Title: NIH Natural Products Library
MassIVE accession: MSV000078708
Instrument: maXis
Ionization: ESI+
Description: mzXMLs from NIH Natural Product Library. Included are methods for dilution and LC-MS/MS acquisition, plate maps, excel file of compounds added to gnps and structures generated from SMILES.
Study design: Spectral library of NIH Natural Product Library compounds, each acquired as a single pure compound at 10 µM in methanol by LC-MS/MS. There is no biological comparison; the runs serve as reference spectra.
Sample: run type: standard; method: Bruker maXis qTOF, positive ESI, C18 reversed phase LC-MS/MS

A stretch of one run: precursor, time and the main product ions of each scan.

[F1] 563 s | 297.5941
127.8886;27 133.0626;53 158.9323;39 182.9672;30 182.9887;52 189.8444;49 190.8604;41 198.9768;54 212.9359;42 214.9037;24 216.9866;100 219.0255;36 260.9094;44 282.1338;39

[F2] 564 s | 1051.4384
536.9819;3 537.3941;100 538.3975;35 539.3961;14 540.3937;2

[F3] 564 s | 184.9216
98.9611;79 114.9553;66 115.9699;48 116.8702;48 116.9709;100 118.9666;76 124.9595;38 126.9712;45 127.9682;37 128.9616;64 130.9521;35 141.9251;38 148.9622;34 169.0781;38

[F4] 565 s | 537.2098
158.9310;76 232.9181;79 234.9988;95 250.9001;100 278.8108;75 287.8592;83 309.9042;86 312.9810;87 330.7360;76 377.9683;86 385.2269;81 395.8542;83 414.3073;87 492.3149;79

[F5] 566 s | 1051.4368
246.9874;4 360.3448;4 470.3701;4 489.2990;5 493.7866;4 537.2579;4 537.3932;100 537.4759;6 537.8578;5 538.1268;4 538.3968;41 539.3931;11 620.6398;7 823.2682;4

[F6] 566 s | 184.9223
96.9485;47 98.9601;55 101.9481;86 101.9638;58 116.1285;56 116.9505;54 116.9721;91 117.9630;64 118.9476;50 126.9712;67 130.9589;47 137.9019;44 137.9673;100 159.9980;56

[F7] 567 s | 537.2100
162.0056;75 180.9858;73 186.9189;100 198.9801;82 214.9215;72 262.8709;75 313.8441;73 336.9359;77 348.8840;80 349.8698;98 352.7721;77 406.8385;73 445.1970;77 470.9442;80

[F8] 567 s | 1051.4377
129.0685;8 162.1399;8 237.8708;8 319.1481;8 360.6961;7 386.1609;7 424.0704;8 438.9035;6 450.1787;9 537.3914;100 538.3974;34 539.3880;17 865.6410;9 957.7424;7

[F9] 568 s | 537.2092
144.0025;94 195.9561;77 277.8114;87 299.3134;81 317.0290;77 335.2685;94 336.8775;100 340.2944;79 394.2757;91 410.7943;98 424.1484;83 505.3701;81 518.1115;94 535.2207;96

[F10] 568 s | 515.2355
133.0282;48 143.0150;100 175.9898;41 199.1788;34 248.9119;38 284.1466;38 301.9395;34 341.2239;41 366.9677;39 374.8213;35 395.8501;35 399.2907;34 413.3882;35 471.1084;34

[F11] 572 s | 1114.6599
105.9736;15 118.0689;9 148.9936;12 161.2061;10 176.0224;16 192.0162;19 194.0343;100 194.0660;9 195.0394;9 196.0343;50 262.2806;14 367.3106;11 511.9143;10 907.1998;10

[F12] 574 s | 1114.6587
94.9502;6 164.9806;6 169.8865;6 170.9127;7 176.0189;13 192.0215;8 194.0347;100 195.0301;7 196.0330;27 196.1010;4 510.7806;7 873.5177;8 1047.7242;8 1091.0752;4

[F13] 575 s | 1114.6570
104.9864;9 132.9870;8 134.9959;8 174.0116;8 176.0215;12 189.1405;6 190.0091;6 193.9945;6 194.0335;100 195.0320;14 196.0345;32 196.0636;10 197.0385;6 752.1336;7

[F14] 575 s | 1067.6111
144.0981;24 164.9840;100 166.9816;55 176.9734;40 510.7266;44 571.2861;16 676.6431;27 708.5446;20 774.4354;48 861.5298;55 922.0557;22 969.4319;39

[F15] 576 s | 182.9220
97.9723;100 98.9596;45 98.9759;52 99.9342;46 113.9615;42 114.9561;35 116.9731;85 118.9434;50 128.9329;40 133.9458;40 143.9572;39 144.9427;36 169.0703;58

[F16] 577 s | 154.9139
113.9638;84 131.9812;100 154.9109;51

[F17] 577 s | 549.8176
113.9617;29 115.9611;100 249.9267;16 267.0143;15 295.1102;15 321.9230;14 363.9731;16 397.7887;17 400.8591;18 411.2582;16 416.7779;15 419.7941;15 433.9492;17 532.9713;18

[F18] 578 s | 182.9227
97.9695;100 98.9715;28 100.9354;43 101.9496;32 113.9667;72 116.9707;26 116.9858;29 118.9421;25 119.9601;28 125.9715;27 127.9674;32 128.9357;34 141.9630;25 156.0649;30

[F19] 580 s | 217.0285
100.9373;50 101.9476;32 111.9648;40 115.9740;52 128.9532;100 131.9766;37 133.0672;28 134.9518;38 157.9753;57 176.9335;39 194.8681;48 197.8999;34

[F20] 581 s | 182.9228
97.9690;100 98.9715;28 100.9313;22 101.9537;21 112.9611;27 113.9617;25 115.9355;20 116.9514;23 118.9443;37 136.9546;33 140.9475;30 148.9476;28 152.9504;26 155.0820;18

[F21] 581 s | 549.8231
115.9587;100 166.9369;22 212.1033;30 236.9645;27 250.2353;23 254.9770;25 283.9387;24 300.3370;21 321.9331;21 355.1987;23 366.2551;23 462.2652;22 463.2449;24 501.9532;22

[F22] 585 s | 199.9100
101.9476;35 106.9963;43 113.9702;55 114.9582;43 116.9857;45 117.9759;50 123.9668;41 128.9542;100 131.9694;48 138.9485;36 140.9618;49 150.9899;42 165.9020;33 174.9704;54

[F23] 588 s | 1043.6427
122.0552;30 122.9824;29 122.9975;100 123.9978;28 136.9824;35 137.0710;45 151.0045;43 281.1116;23 509.3237;20 638.7279;21 750.5834;22 769.6234;19 887.5667;21 1005.9264;27

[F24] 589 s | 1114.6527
162.8374;20 193.0141;21 194.0331;73 195.9976;34 196.0329;100 204.0220;17 678.7611;22 786.5889;25 803.0346;27 840.7475;19 882.6339;17 926.7075;32 935.9822;18 944.9850;20

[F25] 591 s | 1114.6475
146.8899;14 176.0213;13 192.0194;23 193.0193;22 194.0330;100 196.0333;43 197.0552;16 211.9930;13 626.8774;14 840.3210;16 901.4897;13 914.4255;17 922.0184;14 928.6296;14

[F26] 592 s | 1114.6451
130.0494;29 152.1735;18 174.9326;25 176.0215;25 194.0349;100 195.0405;21 196.0318;33 204.0152;18 579.8231;26 762.5070;17 820.0676;18 821.7441;19 860.1748;19 945.1454;24

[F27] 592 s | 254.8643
110.8578;49 121.9893;32 132.1574;63 147.8952;51 163.9035;41 167.9206;100 180.9189;34 183.8756;42 183.9073;77 186.9488;44 198.9284;37 199.9351;50 201.9777;25 213.9653;30

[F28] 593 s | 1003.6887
368.1544;39 493.7909;41 646.5640;28 665.7632;23 693.0335;26 720.7068;23 752.6193;34 802.9003;27 807.2769;51 848.6618;24 897.8251;34 899.1317;29 944.0067;100 945.0112;25

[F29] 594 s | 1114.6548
107.9641;34 177.0024;32 192.0142;31 194.0336;100 195.0409;26 196.0360;68 204.0079;30 269.2140;32 455.3070;23 763.6776;32 846.7260;25 923.6633;26 930.5899;32 1072.9204;24

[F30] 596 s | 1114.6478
104.9597;26 140.8529;23 173.9651;24 192.0114;33 194.0336;98 195.0473;27 196.0363;100 211.9958;20 281.0449;25 593.6730;21 733.6566;26 749.5367;19 791.0107;24 923.0338;26
